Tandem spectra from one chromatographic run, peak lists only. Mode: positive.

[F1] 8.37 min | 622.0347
|m/z|интенсивность|
|---|---|
|99.079|807|
|225.968|800|
|227.928|844|
|228.115|1586|
|247.916|620|
|351.957|606|
|393.977|1248|
|396.954|649|
|540.001|750|
|622.032|10000|

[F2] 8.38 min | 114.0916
|m/z|интенсивность|
|---|---|
|113.073|1527|
|113.106|1674|
|114.091|10000|

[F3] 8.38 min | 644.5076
|m/z|интенсивность|
|---|---|
|85.101|2014|
|127.150|1648|
|173.128|2142|
|213.937|1666|
|261.220|10000|
|269.117|2252|
|306.827|1813|
|587.533|1685|
|627.490|6885|
|644.510|6484|

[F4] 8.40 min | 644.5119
|m/z|интенсивность|
|---|---|
|107.050|2480|
|159.139|2690|
|229.211|2534|
|261.219|10000|
|284.031|2190|
|412.300|2454|
|432.340|2930|
|588.577|2428|
|642.491|2822|
|644.508|4724|

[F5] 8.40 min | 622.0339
|m/z|интенсивность|
|---|---|
|228.118|1952|
|229.214|673|
|235.180|730|
|291.807|714|
|372.982|779|
|540.004|2240|
|540.042|640|
|618.407|976|
|619.412|1001|
|622.031|10000|

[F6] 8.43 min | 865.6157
|m/z|интенсивность|
|---|---|
|393.285|663|
|439.098|586|
|528.341|609|
|631.482|547|
|716.953|748|
|787.063|686|
|861.695|594|
|862.682|748|
|864.080|555|
|865.615|10000|

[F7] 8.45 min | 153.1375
|m/z|интенсивность|
|---|---|
|124.087|2515|
|153.139|10000|

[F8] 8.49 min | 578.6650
|m/z|интенсивность|
|---|---|
|140.064|3999|
|228.117|10000|
|338.339|5445|
|361.210|3722|
|464.021|3888|
|522.621|3832|
|542.946|4667|
|561.414|4667|
|575.387|4500|
|576.389|6611|

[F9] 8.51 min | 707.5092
|m/z|интенсивность|
|---|---|
|131.099|91|
|213.117|84|
|329.191|143|
|445.277|81|
|487.315|82|
|621.417|266|
|703.521|94|
|705.345|82|
|705.491|154|
|707.506|10000|

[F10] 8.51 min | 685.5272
|m/z|интенсивность|
|---|---|
|117.090|1232|
|228.120|1027|
|261.218|7397|
|262.227|3430|
|291.203|1486|
|319.264|10000|
|320.260|1085|
|377.302|1212|
|597.953|997|
|685.527|2717|

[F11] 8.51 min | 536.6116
|m/z|интенсивность|
|---|---|
|270.982|518|
|274.798|476|
|282.282|1470|
|285.331|462|
|299.062|476|
|346.789|597|
|381.008|490|
|533.406|511|
|534.607|1761|
|536.612|10000|

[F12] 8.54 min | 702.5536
|m/z|интенсивность|
|---|---|
|233.152|1230|
|260.213|1252|
|261.220|3679|
|262.228|1989|
|319.257|1241|
|319.307|1541|
|659.441|1230|
|686.533|1288|
|699.474|1724|
|702.547|10000|

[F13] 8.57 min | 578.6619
|m/z|интенсивность|
|---|---|
|97.111|506|
|140.899|467|
|228.119|1057|
|239.001|493|
|281.970|461|
|326.385|608|
|331.006|518|
|571.411|666|
|575.419|499|
|578.661|10000|

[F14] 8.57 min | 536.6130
|m/z|интенсивность|
|---|---|
|82.945|607|
|107.966|627|
|166.166|523|
|197.011|656|
|199.058|627|
|228.122|809|
|319.800|565|
|332.167|572|
|534.588|1067|
|536.617|10000|

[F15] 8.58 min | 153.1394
|m/z|интенсивность|
|---|---|
|110.075|1682|
|112.027|421|
|153.143|10000|

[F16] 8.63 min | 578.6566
|m/z|интенсивность|
|---|---|
|190.909|638|
|228.121|3025|
|237.224|694|
|298.349|1129|
|312.007|786|
|372.731|750|
|573.606|1017|
|576.477|666|
|576.715|685|
|578.655|10000|

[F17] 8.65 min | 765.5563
|m/z|интенсивность|
|---|---|
|173.152|777|
|228.117|295|
|233.179|504|
|255.157|321|
|329.212|289|
|401.272|273|
|452.287|331|
|684.017|315|
|762.579|555|
|765.547|10000|

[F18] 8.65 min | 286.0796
|m/z|интенсивность|
|---|---|
|228.124|10000|

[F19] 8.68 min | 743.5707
|m/z|интенсивность|
|---|---|
|175.134|1238|
|193.125|2369|
|228.122|1298|
|261.217|10000|
|319.268|3083|
|335.171|1131|
|445.265|1202|
|628.456|1107|
|704.176|1262|
|743.575|1453|

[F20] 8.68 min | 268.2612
|m/z|интенсивность|
|---|---|
|84.090|3108|
|127.146|1475|
|149.071|2115|
|251.227|1859|
|268.262|10000|

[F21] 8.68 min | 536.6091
|m/z|интенсивность|
|---|---|
|198.863|1479|
|281.293|989|
|282.283|3054|
|284.327|1143|
|298.350|807|
|464.118|855|
|477.451|778|
|499.249|874|
|534.593|970|
|536.612|10000|

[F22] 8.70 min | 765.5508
|m/z|интенсивность|
|---|---|
|175.130|142|
|299.190|117|
|387.238|194|
|545.369|250|
|679.430|335|
|680.486|165|
|761.557|165|
|762.559|188|
|763.522|202|
|765.545|10000|

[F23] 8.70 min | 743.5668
|m/z|интенсивность|
|---|---|
|115.074|922|
|117.093|1339|
|135.079|1226|
|193.122|1556|
|233.173|861|
|261.220|10000|
|262.221|2122|
|309.213|1078|
|319.264|2495|
|644.759|922|

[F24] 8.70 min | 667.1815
|m/z|интенсивность|
|---|---|
|149.044|1827|
|228.118|2615|
|341.014|4331|
|342.012|2152|
|355.072|3003|
|356.067|3391|
|359.025|3691|
|360.026|1902|
|429.090|10000|
|430.087|3455|

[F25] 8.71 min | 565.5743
|m/z|интенсивность|
|---|---|
|133.082|2444|
|282.281|10000|
|283.271|2507|
|300.305|3079|
|305.142|2952|
|310.311|7651|
|356.971|3110|
|423.907|3364|
|467.729|2698|
|563.470|2158|

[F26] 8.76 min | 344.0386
|m/z|интенсивность|
|---|---|
|138.099|3516|
|227.063|421|
|228.117|10000|
|228.231|693|
|229.120|1584|
|269.145|1584|
|284.287|941|
|285.231|1732|
|304.985|1758|
|328.171|817|

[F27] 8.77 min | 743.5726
|m/z|интенсивность|
|---|---|
|117.090|3501|
|163.113|3447|
|206.131|2494|
|261.218|10000|
|291.220|3130|
|309.221|2759|
|319.268|2361|
|341.257|2627|
|465.341|2627|
|611.102|2361|

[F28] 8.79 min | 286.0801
|m/z|интенсивность|
|---|---|
|228.122|10000|
|228.922|1237|
|229.118|931|
|230.123|1115|
|239.103|794|
|284.142|1069|

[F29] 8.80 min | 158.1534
|m/z|интенсивность|
|---|---|
|94.494|497|
|158.153|10000|

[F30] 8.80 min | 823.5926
|m/z|интенсивность|
|---|---|
|400.137|642|
|445.286|611|
|503.326|735|
|506.333|626|
|554.843|572|
|559.514|1068|
|561.385|797|
|765.451|657|
|821.582|812|
|823.587|10000|

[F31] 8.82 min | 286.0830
|m/z|интенсивность|
|---|---|
|228.120|10000|
|269.110|579|
|269.205|1172|
|286.083|550|

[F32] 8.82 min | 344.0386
|m/z|интенсивность|
|---|---|
|152.116|750|
|168.098|560|
|176.099|862|
|223.883|605|
|228.121|10000|
|229.120|1534|
|230.126|683|
|283.260|952|
|342.307|829|

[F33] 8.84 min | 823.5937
|m/z|интенсивность|
|---|---|
|206.892|348|
|273.243|299|
|286.082|358|
|303.233|313|
|400.696|330|
|737.475|327|
|749.020|457|
|819.605|302|
|821.579|555|
|823.590|10000|

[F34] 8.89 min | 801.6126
|m/z|интенсивность|
|---|---|
|214.148|2075|
|261.225|10000|
|262.221|2312|
|319.265|7354|
|435.347|3833|
|466.345|2391|
|472.296|1917|
|493.398|2983|
|638.248|1759|
|801.605|3755|

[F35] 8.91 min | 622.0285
|m/z|интенсивность|
|---|---|
|211.058|728|
|226.915|916|
|228.120|743|
|267.937|1049|
|270.918|814|
|274.925|790|
|289.932|790|
|395.013|908|
|558.000|908|
|622.026|10000|

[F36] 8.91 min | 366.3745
|m/z|интенсивность|
|---|---|
|109.104|3447|
|179.004|2271|
|194.918|2932|
|206.886|3333|
|228.123|3477|
|266.087|1840|
|341.049|1810|
|350.340|2500|
|359.913|2213|
|366.369|10000|

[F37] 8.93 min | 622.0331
|m/z|интенсивность|
|---|---|
|157.119|572|
|210.104|579|
|228.121|1379|
|352.946|672|
|416.205|608|
|455.985|1036|
|457.965|679|
|476.000|757|
|540.014|2015|
|622.030|10000|

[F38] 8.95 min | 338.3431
|m/z|интенсивность|
|---|---|
|163.150|3781|
|176.075|5125|
|185.177|3781|
|224.094|2388|
|256.263|4627|
|275.078|3534|
|290.889|2786|
|321.313|10000|
|322.329|3184|
|336.342|4079|

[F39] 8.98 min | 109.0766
|m/z|интенсивность|
|---|---|
|109.059|1560|
|109.077|10000|
|109.099|1675|
|109.202|917|

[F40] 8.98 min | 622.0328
|m/z|интенсивность|
|---|---|
|213.175|586|
|228.123|2130|
|244.924|557|
|252.920|557|
|331.955|844|
|393.992|660|
|455.973|586|
|618.949|574|
|619.399|603|
|622.029|10000|

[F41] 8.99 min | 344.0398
|m/z|интенсивность|
|---|---|
|163.076|696|
|228.121|10000|
|229.119|1377|
|325.294|862|

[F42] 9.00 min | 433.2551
|m/z|интенсивность|
|---|---|
|98.985|3123|
|149.022|792|
|152.081|1123|
|167.036|728|
|228.120|10000|
|229.124|877|
|231.063|931|
|275.170|866|
|326.965|652|
|431.293|1166|

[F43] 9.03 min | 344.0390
|m/z|интенсивность|
|---|---|
|163.079|1628|
|228.121|10000|
|229.046|454|
|230.125|1459|
|282.284|1004|
|296.236|1515|
|304.847|757|
|305.152|1515|
|310.023|1459|
|325.213|1042|

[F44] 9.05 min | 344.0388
|m/z|интенсивность|
|---|---|
|179.089|2423|
|228.121|10000|
|228.157|1755|
|228.193|2062|
|248.905|2729|
|262.287|501|
|342.300|1031|

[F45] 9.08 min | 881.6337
|m/z|интенсивность|
|---|---|
|173.123|408|
|173.138|451|
|228.120|663|
|231.196|687|
|677.869|471|
|731.952|375|
|827.336|418|
|861.600|432|
|878.654|610|
|881.629|10000|

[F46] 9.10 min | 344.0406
|m/z|интенсивность|
|---|---|
|179.146|438|
|228.120|10000|
|229.121|858|
|342.406|1552|

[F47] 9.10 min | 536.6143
|m/z|интенсивность|
|---|---|
|108.086|2136|
|228.122|4809|
|273.039|2156|
|282.274|10000|
|299.297|2874|
|365.162|2675|
|368.183|1915|
|421.227|2734|
|477.409|1935|
|534.573|2434|

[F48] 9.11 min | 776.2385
|m/z|интенсивность|
|---|---|
|266.997|2668|
|281.051|3325|
|297.083|2686|
|355.066|6279|
|356.070|2776|
|371.102|10000|
|429.092|2441|
|445.118|3977|
|503.107|2673|
|776.228|2471|

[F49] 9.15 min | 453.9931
|m/z|интенсивность|
|---|---|
|184.977|2756|
|228.120|10000|
|229.127|3777|
|235.132|2666|
|280.087|2356|
|288.083|3511|
|288.170|489|
|348.040|2578|
|452.180|1555|

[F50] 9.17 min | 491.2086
|m/z|интенсивность|
|---|---|
|156.062|3184|
|228.122|10000|
|229.137|2209|
|249.913|2510|
|286.084|3933|
|288.077|2322|
|298.333|2247|
|302.993|2996|
|365.247|2434|
|371.105|3259|

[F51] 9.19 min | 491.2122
|m/z|интенсивность|
|---|---|
|98.979|4121|
|107.086|3262|
|186.148|4248|
|228.124|10000|
|242.287|3433|
|267.260|3948|
|286.076|8540|
|287.006|3218|
|342.964|4722|
|451.830|3262|

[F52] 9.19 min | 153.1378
|m/z|интенсивность|
|---|---|
|152.119|3801|
|153.101|4346|
|153.140|10000|

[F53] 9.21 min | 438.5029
|m/z|интенсивность|
|---|---|
|173.975|1445|
|228.125|1682|
|233.019|1304|
|234.041|1825|
|234.084|1327|
|235.019|1516|
|270.310|1090|
|320.006|1682|
|438.503|10000|

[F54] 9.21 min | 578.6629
|m/z|интенсивность|
|---|---|
|228.120|1631|
|228.146|1385|
|282.278|1478|
|283.099|963|
|283.292|986|
|306.324|904|
|324.292|857|
|326.376|1948|
|407.982|869|
|578.668|10000|

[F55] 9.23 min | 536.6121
|m/z|интенсивность|
|---|---|
|101.072|2227|
|217.806|2031|
|281.049|1855|
|282.279|8867|
|283.281|2168|
|284.332|3594|
|299.307|1738|
|318.810|1816|
|481.260|1992|
|536.611|10000|

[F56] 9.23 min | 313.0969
|m/z|интенсивность|
|---|---|
|188.123|3113|
|198.095|6310|
|198.866|6227|
|228.120|10000|
|237.230|8029|
|251.962|5489|
|311.161|5000|
|311.241|6066|
|311.307|8686|
|313.097|3934|

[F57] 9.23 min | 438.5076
|m/z|интенсивность|
|---|---|
|211.029|1172|
|229.118|1296|
|270.294|536|
|297.243|499|
|321.104|836|
|373.282|524|
|397.142|424|
|421.037|861|
|438.503|10000|

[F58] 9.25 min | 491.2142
|m/z|интенсивность|
|---|---|
|95.085|1835|
|228.122|10000|
|229.127|1460|
|245.134|1400|
|246.805|1342|
|286.079|7891|
|287.077|3926|
|288.072|2644|
|295.124|1460|
|413.341|1400|

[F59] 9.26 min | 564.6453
|m/z|интенсивность|
|---|---|
|214.038|1141|
|228.125|1600|
|240.231|1082|
|282.281|2095|
|310.311|1012|
|311.307|1342|
|328.341|1200|
|438.309|1118|
|445.993|1165|
|564.644|10000|

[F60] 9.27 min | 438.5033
|m/z|интенсивность|
|---|---|
|133.084|922|
|173.082|935|
|179.949|1114|
|191.173|880|
|235.010|743|
|279.166|1183|
|320.015|812|
|322.839|825|
|396.999|977|
|438.503|10000|

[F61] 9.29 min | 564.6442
|m/z|интенсивность|
|---|---|
|228.120|1562|
|249.115|2061|
|282.279|5415|
|299.310|1865|
|309.331|2522|
|310.311|5259|
|327.340|1635|
|422.227|1794|
|562.636|2131|
|564.649|10000|

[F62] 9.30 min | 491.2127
|m/z|интенсивность|
|---|---|
|82.991|1949|
|228.124|4937|
|229.120|2437|
|268.323|2563|
|270.308|3179|
|286.078|10000|
|323.236|1420|
|417.328|1462|
|450.979|2288|
|489.307|1526|

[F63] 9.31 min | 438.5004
|m/z|интенсивность|
|---|---|
|207.063|956|
|228.118|1672|
|254.849|1172|
|267.107|831|
|286.129|819|
|289.244|944|
|295.165|728|
|412.751|546|
|421.354|603|
|438.505|10000|

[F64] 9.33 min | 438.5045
|m/z|интенсивность|
|---|---|
|222.092|1047|
|234.016|797|
|373.980|1130|
|438.504|10000|

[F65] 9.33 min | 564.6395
|m/z|интенсивность|
|---|---|
|190.902|1504|
|228.119|1573|
|281.293|1379|
|282.276|1602|
|283.282|1490|
|311.313|1643|
|327.330|1365|
|561.481|1240|
|562.629|1254|
|564.639|10000|

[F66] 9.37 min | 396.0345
|m/z|интенсивность|
|---|---|
|103.086|2954|
|151.058|2776|
|228.094|1637|
|228.118|10000|
|228.155|2847|
|229.126|2278|
|253.138|1672|
|335.007|2135|
|336.118|2029|
|361.156|3167|

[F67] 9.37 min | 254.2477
|m/z|интенсивность|
|---|---|
|219.120|2360|
|254.246|10000|

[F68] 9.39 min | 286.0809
|m/z|интенсивность|
|---|---|
|141.982|708|
|213.085|719|
|228.120|10000|
|228.178|656|
|229.122|1237|
|230.125|856|
|230.866|952|
|269.112|952|
|284.294|1078|
|286.079|1343|

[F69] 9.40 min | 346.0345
|m/z|интенсивность|
|---|---|
|101.069|1088|
|228.120|10000|
|229.127|2177|

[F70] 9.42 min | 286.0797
|m/z|интенсивность|
|---|---|
|80.949|1309|
|82.945|1138|
|183.016|990|
|204.861|500|
|215.986|956|
|228.121|10000|
|229.120|1547|
|243.127|797|
|261.891|751|
|286.081|660|

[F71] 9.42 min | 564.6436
|m/z|интенсивность|
|---|---|
|149.059|1582|
|228.131|1522|
|282.277|3135|
|300.368|1164|
|310.325|1224|
|312.360|1179|
|328.350|1359|
|403.068|1328|
|562.633|1508|
|564.643|10000|

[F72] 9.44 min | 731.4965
|m/z|интенсивность|
|---|---|
|89.065|3489|
|117.091|3022|
|273.063|3562|
|341.105|3311|
|526.188|2734|
|686.445|4424|
|687.405|4246|
|687.448|10000|
|688.419|3525|
|727.448|2698|

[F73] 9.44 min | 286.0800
|m/z|интенсивность|
|---|---|
|124.084|883|
|197.138|752|
|216.114|645|
|226.126|919|
|227.947|477|
|228.118|10000|
|229.123|1098|
|284.094|465|
|284.288|1050|

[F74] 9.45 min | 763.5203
|m/z|интенсивность|
|---|---|
|101.070|10000|
|227.123|703|
|228.127|1736|
|264.176|1012|
|286.112|862|
|411.184|714|
|583.391|831|
|641.500|682|
|691.423|927|
|729.687|895|

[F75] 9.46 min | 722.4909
|m/z|интенсивность|
|---|---|
|327.072|1454|
|383.139|3606|
|439.202|4673|
|495.267|8071|
|551.324|4304|
|607.382|2598|
|663.452|10000|
|664.456|4900|
|665.452|2062|
|685.432|3005|

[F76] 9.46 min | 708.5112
|m/z|интенсивность|
|---|---|
|383.139|2076|
|439.195|2820|
|495.267|3809|
|551.323|3923|
|552.336|3562|
|607.372|4343|
|608.392|2457|
|663.442|10000|
|664.443|2076|
|708.513|9868|

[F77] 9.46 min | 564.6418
|m/z|интенсивность|
|---|---|
|173.094|1233|
|228.120|1788|
|281.295|2059|
|283.285|1071|
|300.291|1003|
|300.318|1043|
|309.326|1965|
|311.307|1057|
|562.626|2344|
|564.642|10000|

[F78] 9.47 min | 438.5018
|m/z|интенсивность|
|---|---|
|189.080|1689|
|234.009|1516|
|250.167|714|
|270.309|1202|
|291.263|819|
|298.347|1115|
|299.359|1864|
|317.089|906|
|421.200|854|
|438.506|10000|

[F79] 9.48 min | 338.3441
|m/z|интенсивность|
|---|---|
|111.113|8781|
|121.100|8781|
|181.868|9321|
|228.112|8375|
|280.142|6756|
|294.145|10000|
|320.117|9054|
|321.314|4187|

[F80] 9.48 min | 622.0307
|m/z|интенсивность|
|---|---|
|207.948|969|
|229.130|1040|
|244.078|993|
|250.909|1158|
|267.930|922|
|284.996|910|
|453.235|993|
|560.526|863|
|619.450|1099|
|622.028|10000|

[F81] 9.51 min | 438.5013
|m/z|интенсивность|
|---|---|
|161.909|683|
|174.977|891|
|178.054|1439|
|227.103|793|
|268.296|683|
|270.306|695|
|299.052|659|
|320.022|488|
|377.187|781|
|438.499|10000|

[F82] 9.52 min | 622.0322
|m/z|интенсивность|
|---|---|
|97.106|1740|
|210.984|1599|
|212.928|1423|
|229.913|1635|
|260.028|1423|
|353.258|1599|
|466.306|1230|
|558.006|1934|
|618.924|1318|
|622.030|10000|

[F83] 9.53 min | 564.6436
|m/z|интенсивность|
|---|---|
|228.119|3293|
|257.939|1142|
|270.093|972|
|282.282|1519|
|282.295|1422|
|299.304|2808|
|308.302|972|
|327.333|1312|
|356.038|1142|
|564.636|10000|

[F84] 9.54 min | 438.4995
|m/z|интенсивность|
|---|---|
|101.071|789|
|159.937|691|
|201.106|518|
|205.998|723|
|209.088|767|
|228.112|583|
|234.126|1047|
|419.342|648|
|419.414|432|
|438.504|10000|

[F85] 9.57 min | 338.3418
|m/z|интенсивность|
|---|---|
|100.079|8973|
|123.137|4178|
|142.130|6575|
|142.939|3425|
|226.214|4382|
|236.202|4591|
|298.036|5409|
|303.311|4178|
|321.312|10000|
|336.127|4656|

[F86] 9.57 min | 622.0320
|m/z|интенсивность|
|---|---|
|175.099|842|
|289.941|762|
|346.038|1126|
|395.967|933|
|477.994|785|
|540.004|1809|
|604.916|1115|
|619.427|1696|
|620.474|1411|
|622.029|10000|

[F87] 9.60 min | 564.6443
|m/z|интенсивность|
|---|---|
|228.121|994|
|299.302|891|
|310.312|2683|
|323.005|1019|
|327.326|1097|
|409.288|1200|
|519.236|994|
|542.565|1471|
|562.612|981|
|564.645|10000|

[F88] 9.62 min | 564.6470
|m/z|интенсивность|
|---|---|
|206.143|803|
|228.114|2472|
|280.268|1597|
|282.278|1349|
|309.162|947|
|310.312|1050|
|310.981|710|
|330.845|834|
|543.019|731|
|564.639|10000|

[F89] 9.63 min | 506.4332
|m/z|интенсивность|
|---|---|
|82.992|6089|
|113.136|3950|
|141.161|4321|
|175.144|3787|
|183.210|10000|
|184.222|4363|
|265.190|5225|
|266.194|9961|
|282.274|5762|
|469.191|3867|

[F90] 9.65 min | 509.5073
|m/z|интенсивность|
|---|---|
|226.221|2229|
|228.129|2148|
|253.264|2310|
|254.251|4417|
|265.192|3252|
|271.277|1908|
|282.278|6909|
|405.994|2008|
|506.571|1727|
|509.505|10000|

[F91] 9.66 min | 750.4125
|m/z|интенсивность|
|---|---|
|505.190|737|
|693.344|1421|
|694.361|1172|
|695.357|2198|
|709.376|10000|
|709.492|580|
|710.379|4578|
|711.377|5625|
|712.379|2198|
|750.408|2593|

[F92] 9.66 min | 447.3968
|m/z|интенсивность|
|---|---|
|85.101|10000|
|97.098|3499|
|98.984|3596|
|114.133|3152|
|123.054|3447|
|224.059|3989|
|228.119|3398|
|240.141|3645|
|360.024|3054|
|432.072|3447|

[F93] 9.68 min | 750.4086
|m/z|интенсивность|
|---|---|
|631.422|690|
|653.311|994|
|693.340|1311|
|694.367|784|
|695.345|943|
|709.380|10000|
|710.380|3918|
|711.376|5864|
|712.373|1543|
|750.408|2983|

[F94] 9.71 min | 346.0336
|m/z|интенсивность|
|---|---|
|117.973|1471|
|140.084|1849|
|174.956|1053|
|228.117|10000|
|229.153|1689|
|269.048|954|
|300.165|1351|

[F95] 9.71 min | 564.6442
|m/z|интенсивность|
|---|---|
|228.119|2988|
|288.218|1229|
|291.106|1293|
|298.343|3665|
|299.300|1356|
|490.179|1610|
|520.804|1271|
|562.402|1250|
|562.556|1250|
|564.640|10000|

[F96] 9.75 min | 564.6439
|m/z|интенсивность|
|---|---|
|228.114|2120|
|265.159|1504|
|299.121|1262|
|310.311|1906|
|393.244|1235|
|547.289|1087|
|561.555|1114|
|562.616|1181|
|562.991|1154|
|564.648|10000|

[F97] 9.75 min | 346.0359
|m/z|интенсивность|
|---|---|
|174.952|1832|
|228.092|1639|
|228.122|10000|
|228.826|771|
|229.131|2668|
|269.148|2316|
|276.800|1029|
|301.098|2637|

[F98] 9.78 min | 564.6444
|m/z|интенсивность|
|---|---|
|184.202|1338|
|228.122|3779|
|267.274|952|
|299.301|1104|
|310.316|1366|
|311.313|1489|
|320.008|993|
|330.850|924|
|561.362|1007|
|564.643|10000|

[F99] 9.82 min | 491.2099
|m/z|интенсивность|
|---|---|
|91.121|2847|
|158.069|3230|
|228.116|10000|
|229.126|3809|
|253.038|3308|
|267.266|3193|
|288.071|3269|
|341.060|4846|
|397.257|2886|
|489.346|3962|

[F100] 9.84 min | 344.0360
|m/z|интенсивность|
|---|---|
|124.121|915|
|207.139|426|
|218.901|1151|
|228.124|10000|
|229.124|899|
|297.119|883|
|342.269|1104|

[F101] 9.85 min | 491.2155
|m/z|интенсивность|
|---|---|
|228.088|3218|
|228.121|8838|
|286.079|10000|
|287.104|3604|
|298.337|2947|
|317.798|2869|
|410.117|3022|
|447.349|2712|
|469.829|2791|
|475.378|4419|

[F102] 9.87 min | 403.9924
|m/z|интенсивность|
|---|---|
|172.004|1025|
|198.861|1504|
|228.120|10000|
|229.130|744|
|254.253|1455|
|299.106|810|
|320.185|529|
|327.203|1141|
|332.061|661|
|346.026|1074|

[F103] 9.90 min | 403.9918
|m/z|интенсивность|
|---|---|
|101.069|1273|
|226.106|922|
|228.122|10000|
|229.137|677|
|261.088|1464|
|301.109|515|
|340.906|854|
|373.063|745|

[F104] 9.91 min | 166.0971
|m/z|интенсивность|
|---|---|
|124.086|5376|
|166.099|10000|

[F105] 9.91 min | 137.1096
|m/z|интенсивность|
|---|---|
|96.048|1021|
|96.077|1296|
|137.107|10000|

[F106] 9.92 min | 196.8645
|m/z|интенсивность|
|---|---|
|80.948|10000|
|138.900|2494|
|140.947|1693|

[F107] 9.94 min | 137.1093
|m/z|интенсивность|
|---|---|
|121.075|10000|

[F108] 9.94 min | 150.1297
|m/z|интенсивность|
|---|---|
|80.949|1398|
|92.049|504|
|110.086|582|
|124.968|477|
|125.999|755|
|132.002|356|
|133.077|1189|
|150.128|10000|

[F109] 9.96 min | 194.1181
|m/z|интенсивность|
|---|---|
|111.073|5810|
|124.088|5884|
|135.115|4412|
|136.113|5884|
|152.079|6764|
|152.118|6620|
|153.109|4926|
|154.091|4708|
|154.963|10000|
|176.091|7574|

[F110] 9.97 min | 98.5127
|m/z|интенсивность|
|---|---|
|77.998|10000|
|83.995|2469|
|87.004|3367|
|88.005|5303|
|89.008|5059|
|89.939|2808|
|90.008|3462|
|90.950|1332|
|96.009|1694|
|97.002|2856|

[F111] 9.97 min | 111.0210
|m/z|интенсивность|
|---|---|
|77.999|537|
|82.998|669|
|87.003|1575|
|88.003|1140|
|90.009|2082|
|97.016|633|
|98.961|606|
|99.013|3632|
|100.015|807|
|111.020|10000|

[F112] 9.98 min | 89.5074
|m/z|интенсивность|
|---|---|
|77.999|3816|
|78.029|587|
|78.999|2391|
|82.996|4368|
|83.998|909|
|86.006|1267|
|87.005|10000|
|88.004|4045|

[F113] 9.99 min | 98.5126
|m/z|интенсивность|
|---|---|
|77.999|3628|
|78.999|4021|
|82.997|634|
|83.994|919|
|86.006|1376|
|87.004|10000|
|88.002|1097|
|89.002|692|
|90.948|1333|
|97.008|1732|

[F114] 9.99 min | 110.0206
|m/z|интенсивность|
|---|---|
|77.999|966|
|87.004|1879|
|90.008|1075|
|91.007|368|
|95.954|277|
|97.011|335|
|98.014|721|
|99.013|1853|
|99.950|313|
|110.020|10000|

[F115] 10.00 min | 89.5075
|m/z|интенсивность|
|---|---|
|77.999|3396|
|79.000|495|
|82.996|3123|
|86.007|715|
|87.004|10000|
|88.006|844|

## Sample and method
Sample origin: Homo sapiens
Mass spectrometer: maXis
Preparation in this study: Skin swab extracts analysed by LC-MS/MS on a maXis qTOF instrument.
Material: skin swab extract
Study: skin swabs
Tags: skin swabs, lesions
